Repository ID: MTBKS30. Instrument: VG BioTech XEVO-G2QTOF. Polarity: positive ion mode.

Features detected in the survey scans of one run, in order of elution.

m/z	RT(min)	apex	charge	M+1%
317.099	2.42	2.9e2	-	-
316.179	2.42	2.2e2	-	-
308.088	2.42	1.7e2	-	-
262.103	2.42	1.4e2	-	-
137.024	2.44	5.6e2	-	-
283.132	2.44	3.2e2	-	-
87.043	2.44	1.9e2	-	-
266.126	2.44	1.9e2	-	-
355.145	2.45	5.0e2	-	-
203.136	2.45	3.4e2	-	-
293.200	2.45	3.1e2	-	-
202.949	2.45	2.5e2	-	-
267.137	2.45	2.5e2	-	-
138.054	2.45	1.6e2	-	-
517.155	2.46	4.2e2	-	-
115.088	2.46	3.1e2	-	-
195.066	2.46	3.1e2	-	-
427.159	2.46	3.0e2	-	-
332.053	2.46	2.7e2	-	-
239.094	2.46	2.2e2	-	-
482.215	2.46	2.0e2	-	-
113.966	2.46	1.7e2	-	-
158.084	2.46	1.6e2	-	-
481.204	2.47	7.7e2	-	-
265.118	2.47	6.8e2	-	-
177.056	2.47	6.5e2	-	-
706.267	2.47	2.0e2	-	-
111.018	2.47	2.0e2	-	-
660.249	2.47	1.9e2	-	-
233.097	2.47	1.7e2	-	-
195.061	2.47	1.5e2	-	-
264.129	2.47	1.3e2	-	-
388.151	2.48	4.2e2	-	-
660.174	2.48	3.0e2	-	-
605.235	2.48	2.9e2	-	-
279.110	2.48	2.5e2	-	-
247.106	2.48	2.0e2	-	-
129.055	2.48	1.7e2	-	-
292.142	2.49	3.3e2	-	-
275.020	2.49	2.0e2	-	-
145.050	2.49	1.6e2	-	-
315.111	2.49	1.4e2	-	-
362.170	2.50	6.6e2	-	-
159.030	2.50	6.4e2	-	-
127.039	2.50	3.8e2	-	-
99.043	2.50	3.4e2	-	-
171.101	2.50	3.1e2	-	-
141.959	2.50	2.8e2	-	-
130.050	2.50	2.7e2	-	-
554.191	2.50	2.4e2	-	-
109.027	2.50	1.8e2	-	-
508.178	2.50	1.7e2	-	-
149.931	2.50	1.5e2	-	-
277.601	2.53	7.6e2	-	-
147.043	2.53	5.4e2	-	-
325.179	2.53	4.8e2	-	-
583.279	2.53	4.1e2	-	-
184.098	2.53	2.6e2	-	-
169.977	2.53	2.3e2	-	-
341.167	2.53	2.0e2	-	-
554.200	2.53	1.8e2	-	-
206.044	2.55	7.2e2	-	-
660.262	2.55	3.6e2	-	-
438.141	2.56	4.9e2	-	-
121.065	2.56	4.1e2	-	-
248.090	2.56	3.9e2	-	-
171.993	2.56	1.6e2	-	-
268.779	2.57	2.8e2	-	-
199.059	2.57	2.6e2	-	-
159.064	2.57	2.3e2	-	-
449.148	2.57	2.0e2	-	-
158.002	2.58	5.0e2	-	-
454.650	2.58	4.0e2	1	38
204.033	2.58	3.9e2	-	-
633.251	2.58	2.5e2	-	-
297.125	2.58	2.4e2	-	-
130.963	2.58	2.0e2	-	-
387.151	2.58	1.8e2	-	-
291.166	2.58	1.6e2	-	-
422.196	2.58	1.5e2	-	-
153.054	2.59	3.4e2	-	-
388.186	2.59	1.9e2	-	-
232.093	2.59	1.4e2	-	-
252.144	2.59	2.8e2	-	-
135.044	2.59	2.4e2	-	-
172.132	2.59	1.8e2	-	-
267.168	2.60	5.2e2	-	-
128.952	2.60	3.1e2	-	-
111.021	2.60	2.3e2	-	-
171.062	2.60	1.9e2	-	-
279.135	2.61	3.7e2	-	-
116.070	2.61	3.6e2	-	-
663.238	2.61	3.5e2	-	-
599.269	2.61	3.4e2	-	-
308.193	2.61	2.6e2	-	-
138.055	2.61	2.5e2	-	-
690.262	2.61	1.5e2	-	-
186.959	2.61	1.4e2	-	-
148.059	2.61	1.9e2	-	-
267.173	2.62	3.9e2	-	-
